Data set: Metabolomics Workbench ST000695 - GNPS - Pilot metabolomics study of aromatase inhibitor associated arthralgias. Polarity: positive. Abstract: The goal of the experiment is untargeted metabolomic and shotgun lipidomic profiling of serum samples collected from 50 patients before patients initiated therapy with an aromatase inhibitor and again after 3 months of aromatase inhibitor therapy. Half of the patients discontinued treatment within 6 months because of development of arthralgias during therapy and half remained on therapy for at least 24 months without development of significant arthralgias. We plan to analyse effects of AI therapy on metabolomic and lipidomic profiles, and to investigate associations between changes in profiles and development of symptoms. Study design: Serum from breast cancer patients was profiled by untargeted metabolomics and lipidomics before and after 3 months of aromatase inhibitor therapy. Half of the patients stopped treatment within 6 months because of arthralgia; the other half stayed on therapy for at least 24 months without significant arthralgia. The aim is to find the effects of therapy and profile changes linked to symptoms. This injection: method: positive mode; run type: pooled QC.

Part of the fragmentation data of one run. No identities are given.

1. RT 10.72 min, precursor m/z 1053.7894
mass/charge|Int.
1053.7981|1.000
195.0363|0.893
184.0740|0.031
116.9686|0.039

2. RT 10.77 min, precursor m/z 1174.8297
mass/charge|Int.
1174.8240|1.000
1157.9919|0.019
591.5312|0.072
577.5121|0.022
565.5235|0.063
504.1202|0.025
503.1082|0.024
503.0919|0.018
446.1182|0.058
445.1184|0.176
430.0872|0.036
429.0851|0.198
372.1042|0.039
371.1013|0.300
356.0663|0.051
355.0681|0.249
342.0226|0.019
341.0166|0.076
297.0798|0.017
281.0504|0.058
266.9973|0.018
223.0634|0.030

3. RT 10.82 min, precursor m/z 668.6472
mass/charge|Int.
371.3580|0.689
370.3545|1.000
369.3508|0.391
161.1319|0.021

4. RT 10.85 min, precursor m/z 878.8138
mass/charge|Int.
878.8097|0.755
875.9864|0.050
861.7855|0.053
607.5585|0.028
605.5454|1.000
579.5295|0.925
577.5143|0.975
551.5004|0.053
265.2522|0.033
239.2363|0.022

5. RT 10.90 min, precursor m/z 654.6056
mass/charge|Int.
654.6138|0.195
637.3074|0.176
581.2407|0.051
369.3514|1.000
367.3372|0.083
135.1185|0.021

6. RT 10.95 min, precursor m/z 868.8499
mass/charge|Int.
581.5390|1.000
580.5362|0.952
579.5329|0.315

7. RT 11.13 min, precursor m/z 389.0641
mass/charge|Int.
389.0652|0.070
371.0537|0.218
195.0363|1.000
152.9895|0.023
134.9782|0.039
116.9686|0.238

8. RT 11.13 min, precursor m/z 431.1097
mass/charge|Int.
431.1119|0.113
237.0830|1.000
195.0361|0.573
134.9795|0.028
116.9678|0.129

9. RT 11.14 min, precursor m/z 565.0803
mass/charge|Int.
565.0767|0.093
371.0546|1.000
353.0439|0.034
329.0068|0.121
310.9979|0.050
195.0370|0.211

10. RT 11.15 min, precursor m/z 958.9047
mass/charge|Int.
955.7736|0.021
941.8432|0.127
923.8500|0.025
687.6216|0.029
685.6104|0.093
661.6112|0.878
659.5958|1.000
657.5793|0.068
633.5878|0.030
631.5667|0.029
629.5471|0.025
605.5470|0.031
603.5360|0.144
601.5179|0.852
575.5026|0.072
573.4861|0.025
397.3655|0.021
263.2353|0.023

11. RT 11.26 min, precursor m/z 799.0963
mass/charge|Int.
799.1034|0.160
605.0757|0.309
587.0612|0.036
411.0450|1.000
393.0384|0.021
217.0175|0.426

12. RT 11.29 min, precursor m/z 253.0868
mass/charge|Int.
253.0889|0.095
195.0359|1.000
152.9900|0.024
134.9791|0.044
116.9686|0.543
59.0634|0.369

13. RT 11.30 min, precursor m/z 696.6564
mass/charge|Int.
678.6412|0.029
581.5402|0.372
397.3781|0.357
369.3519|1.000
287.2708|0.028
259.2454|0.024
257.2315|0.024
243.2123|0.038
161.1325|0.049
147.1183|0.034

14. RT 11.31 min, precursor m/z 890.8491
mass/charge|Int.
890.8406|1.000
873.8481|0.048
873.8291|0.067
873.8037|0.118
832.5917|0.089
808.5399|0.037
645.6236|0.077
645.6021|0.100
619.6058|0.078
619.5894|0.039
617.5826|0.412
605.5344|0.056
603.5273|0.179
593.5803|0.308
591.5643|0.672
591.5278|0.054
591.4992|0.024
589.5452|0.125
577.5388|0.039
575.5151|0.027
563.5626|0.031
561.5307|0.031

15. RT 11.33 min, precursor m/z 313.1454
mass/charge|Int.
313.1424|0.220
205.0947|0.255
205.0843|0.287
149.0225|1.000
91.0562|0.850
74.0432|0.031

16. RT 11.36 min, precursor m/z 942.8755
mass/charge|Int.
942.8706|1.000
925.8524|0.175
671.6453|0.033
671.6182|0.014
669.6130|0.096
647.6406|0.048
645.6156|0.477
643.5978|0.178
619.6088|0.011
603.5393|0.018
601.5245|0.030
599.4995|0.047
593.5815|0.012
577.5223|0.011
445.3723|0.017
430.3786|0.028
369.3463|0.020

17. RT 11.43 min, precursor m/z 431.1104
mass/charge|Int.
431.1143|0.094
237.0833|1.000
195.0359|0.641
134.9795|0.034
116.9684|0.127

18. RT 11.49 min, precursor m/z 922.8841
mass/charge|Int.
922.8742|1.000
905.7531|0.010
837.6904|0.016
837.6591|0.012
778.6076|0.014
691.6544|0.013
677.6342|0.069
663.6304|0.116
651.6017|0.049
649.6099|0.267
635.6026|0.044
623.5737|0.024
622.6013|0.011
621.5753|0.041
579.5432|0.019
577.5098|0.015
575.4875|0.010
551.5002|0.059
537.4845|0.039
523.4649|0.057
509.4514|0.017
369.3522|0.030

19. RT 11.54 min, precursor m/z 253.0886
mass/charge|Int.
253.0882|0.124
195.0359|1.000
152.9886|0.024
134.9784|0.049
116.9684|0.617
59.0631|0.426

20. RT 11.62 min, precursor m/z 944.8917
mass/charge|Int.
944.8875|1.000
927.8709|0.148
927.8376|0.027
673.6552|0.091
671.6331|0.201
671.5666|0.027
649.6368|0.014
647.6286|0.458
645.6146|0.525
623.5712|0.025
621.6100|0.027
619.5895|0.011
603.5407|0.023
603.5257|0.014
601.5139|0.102
577.5246|0.013
575.4952|0.035
573.4881|0.032
369.3571|0.029
369.3431|0.026
365.3871|0.011

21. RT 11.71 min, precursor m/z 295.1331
mass/charge|Int.
295.1374|0.040
237.0835|1.000
195.0361|0.848
152.9884|0.023
134.9786|0.063
116.9687|0.407

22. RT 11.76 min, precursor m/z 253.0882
mass/charge|Int.
253.0894|0.120
195.0365|1.000
152.9893|0.026
134.9793|0.050
116.9689|0.646
114.9528|0.021
88.9377|0.021
59.0636|0.427

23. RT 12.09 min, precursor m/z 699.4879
mass/charge|Int.
699.4918|1.000
639.1725|0.022
601.5128|0.234
579.5317|0.168
429.2327|0.006
370.3512|0.005

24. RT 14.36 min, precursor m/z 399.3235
mass/charge|Int.
399.3246|1.000
382.4041|0.011
382.3721|0.042
381.3140|0.209
381.2045|0.011
356.9793|0.008
339.2346|0.011
339.1521|0.033
338.9616|0.154
299.1604|0.072
296.2924|0.039
256.9663|0.048
217.0184|0.154
205.0789|0.008
205.0547|0.008
199.0739|0.049
173.0966|0.055
145.0999|0.010
135.1194|0.010
101.0975|0.011
59.0633|0.067
57.0740|0.016

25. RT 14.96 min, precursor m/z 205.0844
mass/charge|Int.
205.0861|0.036
188.0724|0.137
187.9894|0.188
187.9762|0.034
186.9922|0.062
170.9658|0.087
170.0864|0.108
169.9672|0.227
163.9676|1.000
163.0154|0.074
150.9465|0.122
146.0612|0.050
144.0803|0.060
140.9518|0.044
128.9552|0.104
127.9565|0.122
122.9424|0.276
119.9793|0.146
103.0065|0.110
84.9963|0.100
78.9539|0.103
63.9317|0.120

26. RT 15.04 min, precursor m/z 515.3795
mass/charge|Int.
515.3798|0.864
498.4523|0.031
457.1118|0.083
455.2153|0.173
455.0127|1.000
437.2188|0.044
345.0563|0.026
321.2388|0.126
263.0735|0.034
238.9979|0.343
237.0825|0.326
217.0167|0.042
195.0336|0.344
116.9717|0.053
59.0632|0.092

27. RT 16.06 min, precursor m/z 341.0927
mass/charge|Int.
341.0943|1.000
324.2218|0.012
265.0643|0.016
259.0639|0.418
251.0422|0.011
247.0548|0.021
229.0424|0.048
228.0958|0.041
217.0168|0.010
215.0296|0.010
165.0685|0.035
160.9955|0.009
152.0619|0.042
59.0648|0.025

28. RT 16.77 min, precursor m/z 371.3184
mass/charge|Int.
354.3707|0.080
353.0417|0.086
329.0070|0.240
310.9987|0.200
295.0022|0.020
268.9492|0.100
268.2648|0.057
259.1911|0.020
237.0824|0.026
232.9865|0.045
195.0354|1.000
184.8558|0.055
159.0168|0.022
134.9787|0.033
129.0566|0.036
116.9681|0.488
59.0633|0.252

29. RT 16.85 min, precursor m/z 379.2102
mass/charge|Int.
379.2154|0.161
362.2535|1.000
344.2424|0.285
326.2322|0.930
318.9697|0.036
308.2213|0.281
280.2263|0.066
280.0934|0.028
275.0718|0.050
269.2087|0.042
251.2000|0.280
233.1887|0.126
230.1341|0.021
217.0173|0.453
215.1802|0.064
195.0347|0.034
149.0237|0.037
135.1156|0.038
109.1021|0.036
95.0863|0.040
81.0712|0.029
76.0414|0.047

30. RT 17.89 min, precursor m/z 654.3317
mass/charge|Int.
654.3292|0.155
637.3052|1.000
581.2384|0.334
525.1811|0.048
